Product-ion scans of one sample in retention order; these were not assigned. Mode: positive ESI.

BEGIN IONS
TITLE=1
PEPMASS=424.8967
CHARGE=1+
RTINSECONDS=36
288.922 55
220.935 97
90.977 100
END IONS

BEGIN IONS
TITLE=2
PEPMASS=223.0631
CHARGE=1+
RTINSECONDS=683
223.064 100
179.151 28
173.820 29
92.863 29
END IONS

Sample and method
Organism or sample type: Pseudo-nitzschia cuspidata
Acquired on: Q Exactive
Run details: treatment: jasmonic acid; method: Q Exactive
Data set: 220420 PcuspJA EnvMetabOrbi
Tags: Ocean
MassIVE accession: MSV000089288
